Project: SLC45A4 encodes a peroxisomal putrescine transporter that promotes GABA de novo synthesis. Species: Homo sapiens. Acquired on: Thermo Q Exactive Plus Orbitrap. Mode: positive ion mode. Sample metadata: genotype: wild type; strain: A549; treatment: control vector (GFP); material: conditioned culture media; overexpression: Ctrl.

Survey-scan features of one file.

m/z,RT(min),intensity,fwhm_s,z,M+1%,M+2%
183.062,3.82,3.9e4,36,-,-,-
139.988,3.84,8.5e4,39,-,-,-
200.034,3.87,8.3e4,31,-,-,-
157.974,3.89,5.7e4,34,-,-,-
140.068,3.89,4.3e4,30,-,-,-
202.994,3.92,8.6e4,39,-,-,-
302.196,3.92,5.5e4,17,-,-,-
180.978,3.93,4.7e4,24,-,-,-
222.005,3.93,1.4e5,27,-,-,-
115.062,3.93,1.4e5,6,-,-,-
176.997,3.93,4.1e4,34,-,-,-
258.030,3.94,5.0e4,33,-,-,-
317.209,3.94,3.7e4,26,-,-,-
205.143,3.95,4.3e4,77,-,-,-
203.995,3.96,4.5e4,37,-,-,-
204.995,3.96,3.9e4,32,-,-,-
200.005,3.96,9.9e4,35,-,-,-
202.001,3.96,4.0e4,28,-,-,-
184.057,3.96,4.0e4,24,-,-,-
89.048,3.99,6.9e4,10,-,-,-
358.162,3.99,5.1e4,13,-,-,-
176.066,4.00,4.7e4,14,-,-,-
134.106,4.00,8.0e4,12,-,-,-
363.117,4.01,6.4e4,12,-,-,-
401.207,4.02,1.2e5,7,1,23,-
400.254,4.02,3.9e4,19,-,-,-
87.100,4.04,1.5e5,14,-,-,-
335.181,4.04,6.0e4,11,-,-,-
220.044,4.05,4.0e4,16,-,-,-
132.055,4.05,4.0e4,4,-,-,-
378.129,4.07,5.6e4,15,-,-,-
94.066,4.07,3.9e4,125,-,-,-
121.124,4.08,5.6e4,6,-,-,-
132.054,4.08,4.9e4,12,-,-,-
222.170,4.09,3.9e4,66,-,-,-
492.317,4.11,1.1e5,10,-,-,-
111.017,4.11,3.9e4,27,-,-,-
180.095,4.12,4.3e4,188,-,-,-
266.971,4.12,4.1e4,27,-,-,-
420.269,4.12,3.8e4,2,-,-,-
496.304,4.13,4.1e4,25,-,-,-
406.280,4.16,1.4e5,36,-,-,-
250.165,4.16,4.0e4,6,-,-,-
100.051,4.20,6.1e4,17,-,-,-
197.128,4.21,3.9e4,37,-,-,-
385.210,4.22,9.8e4,28,-,-,-
354.264,4.23,4.7e4,192,-,-,-
345.231,4.23,4.1e4,48,-,-,-
267.172,4.23,3.8e4,41,-,-,-
159.113,4.23,3.7e4,17,-,-,-
415.277,4.23,4.5e4,21,-,-,-
293.196,4.23,4.5e4,133,-,-,-
182.997,4.23,4.0e4,19,-,-,-
137.071,4.23,3.7e4,9,-,-,-
322.186,4.23,3.7e4,23,-,-,-
317.209,4.24,6.7e4,24,-,-,-
300.113,4.24,6.3e4,22,-,-,-
172.058,4.25,9.8e4,25,-,-,-
206.129,4.25,4.5e4,53,-,-,-
214.253,4.25,3.8e4,38,-,-,-
353.117,4.26,1.6e5,18,-,-,-
399.178,4.26,1.2e5,37,-,-,-
239.089,4.26,1.1e5,26,-,-,-
338.108,4.26,9.4e4,24,-,-,-
242.100,4.26,5.3e4,59,-,-,-
650.395,4.26,4.5e4,28,-,-,-
240.131,4.26,4.1e4,5,-,-,-
306.011,4.26,4.0e4,60,-,-,-
482.405,4.26,3.9e4,48,-,-,-
148.114,4.26,9.5e4,7,-,-,-
182.139,4.26,4.9e4,59,-,-,-
446.260,4.26,4.7e4,21,-,-,-
197.089,4.26,3.9e4,17,-,-,-
128.954,4.27,1.1e5,27,-,-,-
174.128,4.29,3.8e4,6,-,-,-
233.005,4.29,3.7e4,18,-,-,-
192.123,4.29,6.0e4,52,-,-,-
131.057,4.30,4.8e4,62,-,-,-
271.115,4.30,3.9e4,24,-,-,-
393.266,4.31,4.7e4,39,-,-,-
156.102,4.31,4.6e4,88,-,-,-
268.175,4.31,3.9e4,60,-,-,-
393.298,4.32,1.5e5,37,-,-,-
402.233,4.32,6.8e4,26,-,-,-
166.098,4.32,6.4e4,98,-,-,-
207.124,4.32,4.1e4,170,-,-,-
116.082,4.32,3.9e4,3,-,-,-
114.067,4.33,3.8e4,30,-,-,-
104.074,4.33,5.7e4,3,-,-,-
93.022,4.33,4.3e4,53,-,-,-
184.133,4.34,4.4e4,54,-,-,-
247.227,4.34,4.6e4,48,-,-,-
111.067,4.36,8.3e4,36,-,-,-
183.077,4.37,4.8e4,48,-,-,-
90.092,4.37,1.2e5,24,-,-,-
394.301,4.37,3.7e4,8,-,-,-
324.275,4.38,3.8e4,3,-,-,-
221.139,4.39,9.7e4,29,-,-,-
181.134,4.39,4.5e4,151,-,-,-
156.088,4.40,1.1e5,36,-,-,-
121.040,4.40,4.6e4,49,-,-,-
106.087,4.41,1.6e5,40,-,-,-
207.159,4.41,9.0e4,31,-,-,-
208.118,4.41,4.2e4,73,-,-,-
120.102,4.41,4.1e4,10,-,-,-
388.212,4.41,3.8e4,5,-,-,-
139.061,4.41,1.8e5,83,-,-,-
224.186,4.41,6.3e4,81,-,-,-
100.087,4.41,5.8e4,76,-,-,-
157.083,4.41,4.8e4,39,-,-,-
441.297,4.42,4.8e4,31,-,-,-
225.196,4.42,4.4e4,174,-,-,-
358.207,4.42,1.1e5,22,-,-,-
163.983,4.42,5.5e4,118,-,-,-
235.154,4.43,6.9e4,34,-,-,-
474.249,4.43,5.8e4,9,-,-,-
204.102,4.43,4.3e4,44,-,-,-
264.144,4.43,4.2e4,96,-,-,-
291.253,4.43,3.9e4,39,-,-,-
210.185,4.43,3.7e4,39,-,-,-
185.129,4.44,4.9e4,107,-,-,-
158.165,4.44,4.5e4,38,-,-,-
174.149,4.44,4.1e4,42,-,-,-
188.092,4.44,3.7e4,8,-,-,-
151.197,4.44,9.4e4,43,-,-,-
264.253,4.44,4.6e4,44,-,-,-
205.143,4.44,3.8e4,8,-,-,-
130.123,4.44,3.8e4,18,-,-,-
203.223,4.45,1.4e5,40,-,-,-
150.179,4.45,8.7e4,46,-,-,-
306.264,4.45,5.3e4,31,-,-,-
174.113,4.45,4.5e4,162,-,-,-
156.138,4.45,1.1e5,51,-,-,-
167.013,4.45,7.9e4,16,-,-,-
141.066,4.45,5.7e4,60,-,-,-
378.129,4.45,5.5e4,16,-,-,-
176.066,4.45,5.3e4,13,-,-,-
183.113,4.45,4.2e4,31,-,-,-
153.206,4.45,4.1e4,8,-,-,-
87.067,4.45,4.1e4,15,-,-,-
155.076,4.45,4.0e4,33,-,-,-
145.097,4.45,4.0e4,18,-,-,-
280.175,4.45,3.8e4,6,-,-,-
129.139,4.46,1.4e5,45,-,-,-
219.110,4.46,1.2e5,44,-,-,-
392.264,4.46,1.1e5,36,-,-,-
202.144,4.46,5.1e4,105,-,-,-
115.095,4.46,4.9e4,34,-,-,-
84.056,4.46,4.7e4,48,-,-,-
198.149,4.46,4.5e4,51,-,-,-
252.181,4.46,3.9e4,27,-,-,-
284.185,4.46,4.2e4,41,-,-,-
302.196,4.46,4.0e4,48,-,-,-
400.254,4.46,3.9e4,21,-,-,-
117.066,4.46,3.7e4,41,-,-,-
126.066,4.47,4.5e4,66,-,-,-
195.149,4.47,3.7e4,13,-,-,-
268.175,4.48,4.4e4,81,-,-,-
158.190,4.48,4.0e4,19,-,-,-
142.123,4.48,4.0e4,20,-,-,-
226.144,4.49,6.6e4,37,-,-,-
192.138,4.49,6.0e4,33,-,-,-
130.061,4.49,5.5e4,42,-,-,-
278.211,4.49,4.3e4,35,-,-,-
496.304,4.49,4.3e4,17,-,-,-
222.113,4.49,4.1e4,55,-,-,-
209.129,4.49,4.1e4,74,-,-,-
179.128,4.49,4.0e4,72,-,-,-
191.091,4.49,3.9e4,37,-,-,-
159.113,4.49,3.9e4,20,-,-,-
172.133,4.49,3.8e4,15,-,-,-
482.405,4.49,3.8e4,13,-,-,-
315.123,4.49,1.6e5,72,1,25,-
363.117,4.49,7.2e4,12,-,-,-
205.033,4.49,6.9e4,52,-,-,-
238.165,4.49,5.5e4,67,-,-,-
332.183,4.49,4.8e4,41,-,-,-
363.228,4.49,4.6e4,46,-,-,-
240.131,4.49,4.2e4,21,-,-,-
191.128,4.49,4.1e4,14,-,-,-
146.081,4.49,4.0e4,72,-,-,-
219.174,4.49,3.9e4,17,-,-,-
167.107,4.49,3.8e4,21,-,-,-
226.165,4.49,3.8e4,6,-,-,-
158.118,4.50,1.6e5,11,-,-,-
135.003,4.50,1.0e5,6,-,-,-
245.095,4.50,8.4e4,6,-,-,-
173.129,4.50,7.9e4,21,-,-,-
177.038,4.50,7.9e4,36,-,-,-
133.099,4.50,7.8e4,11,-,-,-
157.170,4.50,5.7e4,52,-,-,-
271.158,4.50,4.4e4,6,-,-,-
322.213,4.50,4.1e4,25,-,-,-
198.113,4.50,4.1e4,17,-,-,-
256.154,4.50,3.9e4,21,-,-,-
185.081,4.51,5.3e4,78,-,-,-
186.113,4.51,4.7e4,97,-,-,-
188.092,4.51,4.1e4,8,-,-,-
95.086,4.51,3.7e4,7,-,-,-
358.162,4.51,4.5e4,11,-,-,-
179.118,4.51,4.5e4,124,-,-,-
266.160,4.51,3.7e4,36,-,-,-
148.097,4.52,1.2e5,43,-,-,-
88.040,4.52,4.8e4,55,-,-,-
128.071,4.52,4.7e4,58,-,-,-
113.035,4.52,4.4e4,75,-,-,-
680.479,4.52,3.9e4,10,-,-,-
253.128,4.53,1.8e5,7,-,-,-
213.160,4.53,4.1e4,196,-,-,-
123.081,4.53,4.1e4,17,-,-,-
243.064,4.53,3.9e4,37,-,-,-
323.197,4.53,4.3e4,65,-,-,-
205.143,4.53,4.1e4,40,-,-,-
266.174,4.53,3.7e4,14,-,-,-
358.091,4.56,5.9e4,7,-,-,-
222.149,4.56,4.2e4,45,-,-,-
571.932,4.56,4.5e4,16,-,-,-
183.161,4.56,3.8e4,14,-,-,-
379.070,4.57,1.1e5,8,-,-,-
218.139,4.59,5.1e4,12,-,-,-
317.209,4.61,4.4e4,35,-,-,-
262.113,4.61,3.9e4,23,-,-,-
289.293,4.61,4.0e4,49,-,-,-
160.097,4.64,7.6e4,13,-,-,-
217.107,4.72,8.4e4,4,-,-,-
220.118,4.72,1.7e5,10,-,-,-
242.100,4.73,1.4e5,10,-,-,-
102.038,4.73,8.3e4,16,-,-,-
554.906,4.73,5.8e4,22,-,-,-
226.129,4.73,1.4e5,10,-,-,-
104.053,4.73,1.4e5,16,-,-,-
148.043,4.73,7.0e4,16,-,-,-
152.054,4.76,1.5e5,17,-,-,-
397.080,4.76,8.1e4,8,-,-,-
496.304,4.76,3.9e4,9,-,-,-
307.111,4.77,6.1e4,9,-,-,-
309.126,4.77,5.1e4,8,-,-,-
187.058,4.78,1.1e5,37,-,-,-
145.105,4.82,3.8e4,6,-,-,-
134.118,4.83,4.1e4,20,-,-,-
119.086,4.84,5.2e4,11,-,-,-
210.041,4.87,4.3e4,36,-,-,-
488.395,4.88,3.7e4,29,-,-,-
120.091,4.88,5.0e4,9,-,-,-
250.058,4.90,4.3e4,51,-,-,-
259.105,4.91,5.7e4,54,-,-,-
177.135,4.91,4.5e4,11,-,-,-
249.050,4.91,1.7e5,51,-,-,-
291.253,4.91,4.0e4,34,-,-,-
140.068,4.92,8.9e4,10,-,-,-
403.101,4.93,4.4e4,30,-,-,-
243.083,4.94,4.4e4,49,-,-,-
199.073,4.97,3.7e4,31,-,-,-
287.100,5.00,4.7e4,43,-,-,-
119.086,5.01,4.7e4,23,-,-,-
129.018,5.01,4.4e4,51,-,-,-
402.117,5.03,6.6e4,48,-,-,-
230.989,5.04,1.3e5,120,-,-,-
306.011,5.04,4.0e4,39,-,-,-
264.060,5.04,1.0e5,49,-,-,-
232.023,5.04,8.6e4,48,-,-,-
247.034,5.05,1.1e5,45,-,-,-
301.056,5.06,5.5e4,50,-,-,-
269.016,5.09,1.6e5,118,-,-,-
94.066,5.09,5.4e4,79,-,-,-
200.034,5.10,3.7e4,19,-,-,-
554.906,5.12,1.3e5,3,-,-,-
537.878,5.12,3.9e4,1,-,-,-
571.932,5.13,7.4e4,4,-,-,-
230.175,5.14,3.7e4,11,-,-,-
304.285,5.15,5.7e4,33,-,-,-
182.102,5.17,6.4e4,6,-,-,-
233.005,5.17,4.3e4,43,-,-,-
123.081,5.17,3.9e4,32,-,-,-
200.201,5.17,4.7e4,115,-,-,-
138.066,5.20,3.9e4,6,-,-,-
369.223,5.20,5.3e4,49,-,-,-
322.186,5.20,4.7e4,15,-,-,-
326.217,5.20,4.5e4,30,-,-,-
258.984,5.20,4.2e4,16,-,-,-
198.149,5.20,4.0e4,35,-,-,-
327.141,5.21,7.2e4,9,-,-,-
160.062,5.21,6.1e4,35,-,-,-
230.248,5.21,5.7e4,21,-,-,-
437.291,5.21,9.6e4,5,-,-,-
459.304,5.21,8.6e4,8,-,-,-
205.147,5.21,7.8e4,12,-,-,-
168.138,5.21,4.0e4,95,-,-,-
167.107,5.22,3.8e4,17,-,-,-
307.186,5.23,1.0e5,17,-,-,-
328.212,5.23,1.0e5,7,-,-,-
548.364,5.23,9.9e4,8,-,-,-
415.278,5.23,8.2e4,10,-,-,-
592.390,5.23,7.5e4,13,-,-,-
481.317,5.23,7.4e4,8,-,-,-
393.265,5.23,6.9e4,12,-,-,-
680.442,5.23,6.7e4,8,-,-,-
636.417,5.23,6.4e4,14,-,-,-
169.170,5.23,6.0e4,8,-,-,-
503.330,5.23,4.9e4,6,-,-,-
267.180,5.23,4.8e4,11,-,-,-
395.239,5.23,4.6e4,8,-,-,-
355.233,5.23,4.2e4,6,-,-,-
724.469,5.23,4.0e4,6,-,-,-
368.254,5.23,3.8e4,3,-,-,-
226.034,5.24,9.5e4,40,-,-,-
504.338,5.24,7.3e4,12,-,-,-
460.312,5.24,6.8e4,13,-,-,-
207.018,5.24,5.5e4,24,-,-,-
119.049,5.24,4.6e4,13,-,-,-
219.134,5.24,1.3e5,24,-,-,-
332.183,5.24,4.3e4,5,-,-,-
174.149,5.25,4.0e4,9,-,-,-
263.160,5.26,1.5e5,12,-,-,-
134.118,5.26,5.3e4,33,-,-,-
178.986,5.26,5.0e4,34,-,-,-
147.044,5.26,3.7e4,11,-,-,-
351.213,5.26,7.5e4,15,-,-,-
416.286,5.26,6.1e4,19,-,-,-
437.793,5.26,4.4e4,4,-,-,-
227.187,5.26,4.3e4,36,-,-,-
560.328,5.26,3.9e4,5,-,-,-
289.162,5.26,3.7e4,10,-,-,-
297.217,5.27,1.1e5,7,-,-,-
214.983,5.27,5.8e4,19,-,-,-
91.055,5.27,4.9e4,20,-,-,-
241.116,5.27,4.5e4,24,-,-,-
476.307,5.27,1.3e5,13,-,-,-
564.359,5.27,6.8e4,10,-,-,-
194.997,5.27,4.8e4,31,-,-,-
344.207,5.27,4.7e4,15,-,-,-
193.002,5.28,1.2e5,30,-,-,-
282.119,5.28,6.3e4,12,-,-,-
200.968,5.28,4.3e4,15,-,-,-
584.858,5.29,1.0e5,8,-,-,-
672.409,5.29,1.0e5,8,-,-,-
694.422,5.29,9.6e4,8,-,-,-
123.044,5.29,8.4e4,13,-,-,-
608.386,5.29,5.6e4,8,-,-,-
148.039,5.29,4.0e4,7,-,-,-
650.396,5.30,1.3e5,11,2,74,-
520.333,5.30,1.0e5,10,-,-,-
208.935,5.30,6.3e4,19,-,-,-
606.871,5.30,9.5e4,8,-,-,-
163.100,5.30,7.0e4,11,-,-,-
266.971,5.30,4.5e4,49,-,-,-
604.354,5.30,3.8e4,6,-,-,-
540.330,5.32,1.3e5,11,-,-,-
253.044,5.32,1.1e5,81,-,-,-
261.131,5.32,9.6e4,27,-,-,-
185.165,5.32,7.4e4,15,-,-,-
738.448,5.32,5.1e4,6,-,-,-
226.165,5.32,5.1e4,90,-,-,-
253.175,5.32,3.9e4,11,-,-,-
317.209,5.32,3.8e4,4,-,-,-
606.370,5.33,1.7e5,11,1,26,-
301.205,5.33,7.1e4,25,-,-,-
226.045,5.33,4.5e4,7,-,-,-
155.154,5.33,4.2e4,7,-,-,-
584.357,5.33,1.6e5,10,1,23,-
562.344,5.33,1.6e5,11,2,66,-
452.278,5.33,5.7e4,7,-,-,-
651.399,5.33,3.9e4,7,-,-,-
254.028,5.33,3.8e4,26,-,-,-
628.383,5.34,1.5e5,8,2,64,-
518.317,5.34,1.3e5,13,2,48,-
496.304,5.34,1.1e5,8,2,50,-
474.291,5.34,9.8e4,13,-,-,-
672.910,5.34,7.4e4,9,-,-,-
322.213,5.34,7.2e4,14,-,-,-
540.832,5.34,7.0e4,13,-,-,-
716.435,5.34,5.8e4,8,-,-,-
430.265,5.34,5.5e4,25,-,-,-
694.924,5.34,5.4e4,11,2,68,-
278.132,5.34,3.9e4,9,-,-,-
183.161,5.35,5.0e4,23,-,-,-
174.113,5.36,1.7e5,12,-,-,-
232.047,5.36,5.1e4,64,-,-,-
716.937,5.36,4.6e4,7,-,-,-
149.084,5.37,3.8e4,13,-,-,-
459.304,5.40,4.4e4,4,-,-,-
267.180,5.40,3.8e4,2,-,-,-
245.099,5.40,8.8e4,48,-,-,-
184.057,5.40,6.1e4,24,-,-,-
178.123,5.41,1.7e5,92,-,-,-
167.049,5.41,1.5e5,39,-,-,-
262.982,5.41,8.5e4,21,-,-,-
143.118,5.41,6.1e4,172,-,-,-
141.983,5.41,4.4e4,28,-,-,-
200.034,5.41,1.1e5,24,-,-,-
220.044,5.41,5.9e4,30,-,-,-
206.028,5.41,5.4e4,24,-,-,-
323.197,5.41,4.8e4,31,-,-,-
451.288,5.41,4.5e4,3,-,-,-
203.995,5.41,4.3e4,24,-,-,-
146.019,5.41,4.0e4,15,-,-,-
317.209,5.41,3.7e4,17,-,-,-
128.954,5.42,1.8e5,23,-,-,-
201.073,5.42,1.1e5,67,-,-,-
180.978,5.42,1.0e5,24,-,-,-
